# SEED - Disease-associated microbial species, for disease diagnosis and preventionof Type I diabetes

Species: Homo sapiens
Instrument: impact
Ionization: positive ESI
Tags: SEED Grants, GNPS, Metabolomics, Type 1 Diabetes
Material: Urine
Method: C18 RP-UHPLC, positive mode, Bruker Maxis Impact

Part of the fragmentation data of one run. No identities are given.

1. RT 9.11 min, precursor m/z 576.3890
STRONG, >25%: 576.3889. WEAK, <25%: 573.3773, 574.3856, 233.0762, 337.1059, 573.4592, 261.1093, 289.1057, 574.8633, 507.3526, 317.1684, 240.9229, 330.8939, 249.1074.

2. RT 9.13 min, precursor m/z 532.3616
STRONG, >25%: 532.3623. WEAK, <25%: 530.3698, 227.1294, 529.3792, 245.1408, 341.3051, 189.1120, 251.1307, 125.0980, 89.0616, 529.4252, 489.3337.

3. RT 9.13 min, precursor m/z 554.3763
STRONG, >25%: 554.3752, 551.3943. WEAK, <25%: 552.3972, 489.3365, 133.0867, 490.3336, 121.1018, 119.0911, 160.1238, 177.1183, 159.1191, 197.1363, 551.2676, 551.6329.

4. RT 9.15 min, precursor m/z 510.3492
STRONG, >25%: 510.3486, 508.5840. WEAK, <25%: 467.3477, 507.3723, 125.0961, 508.3789, 109.1047, 468.3508.

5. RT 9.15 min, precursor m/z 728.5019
STRONG, >25%: 728.5026. WEAK, <25%: 724.9730, 725.4721, 725.5510, 725.9724, 175.1340, 726.4790, 726.5482, 447.2964, 117.0915, 563.3778, 599.4401, 621.4225, 724.4617.

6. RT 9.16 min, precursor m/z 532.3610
STRONG, >25%: 532.3619. WEAK, <25%: 529.3829, 530.3682, 177.1185, 489.3225.

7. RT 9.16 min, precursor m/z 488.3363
STRONG, >25%: 488.3342. WEAK, <25%: 240.9199, 235.1310, 158.9634, 165.0928, 485.3756, 226.9522, 486.3800, 216.9232.

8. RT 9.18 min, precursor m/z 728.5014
STRONG, >25%: 728.5020. WEAK, <25%: 724.9720, 725.4808, 599.4308, 725.9711, 117.0930, 447.2944, 389.2541, 505.3375, 726.5313, 726.4837.

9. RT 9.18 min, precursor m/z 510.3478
STRONG, >25%: 510.3480, 508.5859. WEAK, <25%: 507.3772, 508.3512, 507.3345.

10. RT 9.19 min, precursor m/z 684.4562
STRONG, >25%: 684.4576. WEAK, <25%: 680.9457, 681.4574, 682.4865, 681.9436, 661.4512, 661.9595, 365.1381, 681.3859, 680.4396, 366.1498, 357.2044, 497.3792, 339.1113.

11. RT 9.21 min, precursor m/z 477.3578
STRONG, >25%: 477.3575. WEAK, <25%: 475.3055, 474.3516.

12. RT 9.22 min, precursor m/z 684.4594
STRONG, >25%: 684.4586, 681.4534, 680.9441. WEAK, <25%: 682.4521, 366.1425, 365.1335, 681.9497, 682.5364, 661.4610, 227.1282, 397.2212, 339.1177, 613.4509, 681.2297.

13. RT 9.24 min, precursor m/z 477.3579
STRONG, >25%: 477.3573. WEAK, <25%: 362.1974, 475.3100, 361.1937, 306.1398, 418.2602, 240.9152, 363.2061, 475.8147.

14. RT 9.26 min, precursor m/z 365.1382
STRONG, >25%: 365.1381, 90.9784. WEAK, <25%: 158.9649, 300.8861, 226.9530, 105.0350, 278.9038, 243.1011.

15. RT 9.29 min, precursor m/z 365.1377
STRONG, >25%: 365.1387, 90.9784. WEAK, <25%: 158.9654, 226.9525, 300.8875, 105.0357, 243.1030, 363.2158.

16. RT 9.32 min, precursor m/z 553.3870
STRONG, >25%: 553.3856. WEAK, <25%: 550.6371, 551.3880, 551.6332, 226.9553, 550.3776, 90.9787.

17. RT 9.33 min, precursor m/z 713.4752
STRONG, >25%: 713.4781. WEAK, <25%: 711.5428, 710.4228, 711.4817, 710.4712, 623.4760, 711.4265, 690.4810, 709.9664, 709.5060, 175.1329, 677.4700, 490.8138, 624.4802.

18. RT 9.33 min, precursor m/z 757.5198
STRONG, >25%: 757.5237. WEAK, <25%: 755.5644, 754.5110, 755.5131, 753.9923, 728.5054, 117.0907, 216.9200, 389.2563, 226.9509, 729.0049, 447.2980, 753.5413, 90.9774.

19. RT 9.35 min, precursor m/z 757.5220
STRONG, >25%: 757.5229. WEAK, <25%: 755.5638, 755.5197, 754.5057, 754.0056, 447.2929, 621.4167, 216.9242, 756.0086, 563.3840, 233.1741, 445.2354, 476.2699, 117.0924.

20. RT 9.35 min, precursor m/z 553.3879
STRONG, >25%: 553.3867. WEAK, <25%: 551.3353, 550.6282, 551.3879, 551.6318, 550.3747, 505.3621, 119.0867.

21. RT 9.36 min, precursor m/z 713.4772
STRONG, >25%: 713.4780. WEAK, <25%: 711.5363, 414.2981, 710.4653, 710.5272, 711.4732, 709.9679, 711.9764, 709.5087, 690.9715, 415.3036, 690.4789, 87.0474, 413.2877.

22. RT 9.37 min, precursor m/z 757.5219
STRONG, >25%: 757.5222. WEAK, <25%: 755.5613, 754.5016, 175.1347, 117.0924, 447.2957, 563.3796, 621.4195, 226.9551, 753.9827.

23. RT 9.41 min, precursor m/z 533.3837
STRONG, >25%: 533.3838, 531.3893. WEAK, <25%: 249.1120, 156.1419, 128.1099, 530.3570, 531.2789, 157.1418, 191.0638, 158.9616, 530.4408.

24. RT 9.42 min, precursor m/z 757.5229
STRONG, >25%: 757.5226. WEAK, <25%: 755.5597, 447.2913, 389.2513, 117.0925, 563.3826, 505.3362.

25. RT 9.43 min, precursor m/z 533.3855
STRONG, >25%: 533.3839. WEAK, <25%: 531.3883, 249.1119, 156.1396, 128.1078, 226.9535, 174.1517, 531.8737, 530.3865.

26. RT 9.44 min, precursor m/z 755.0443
STRONG, >25%: 753.5417, 751.5151, 752.5301, 447.2956, 752.4922, 505.3377, 117.0919, 621.4193, 563.3748, 457.3148, 175.1363, 389.2524. WEAK, <25%: 233.1776, 679.4630.

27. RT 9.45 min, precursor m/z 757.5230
STRONG, >25%: 757.5229. WEAK, <25%: 755.5688, 447.2971, 754.5461, 505.3419, 621.4211, 563.3804, 679.4626, 755.5143, 389.2523, 117.0924.

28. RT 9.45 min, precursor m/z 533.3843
STRONG, >25%: 533.3837. WEAK, <25%: 531.3863, 249.1118, 530.3883, 156.1425.

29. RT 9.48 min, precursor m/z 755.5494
STRONG, >25%: 755.5599, 753.5480, 752.5216, 505.3450, 447.2910, 563.3822. WEAK, <25%: 186.1265, 117.0919, 457.3133, 737.5037, 679.4583, 458.3269, 389.2524, 753.9921.

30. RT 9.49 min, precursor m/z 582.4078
STRONG, >25%: 582.4091. WEAK, <25%: 580.4105, 579.4171, 330.8876, 240.9230, 382.8364, 579.9017, 267.1647, 308.9044, 242.9212, 337.1091, 579.3218, 222.9014, 517.3458.
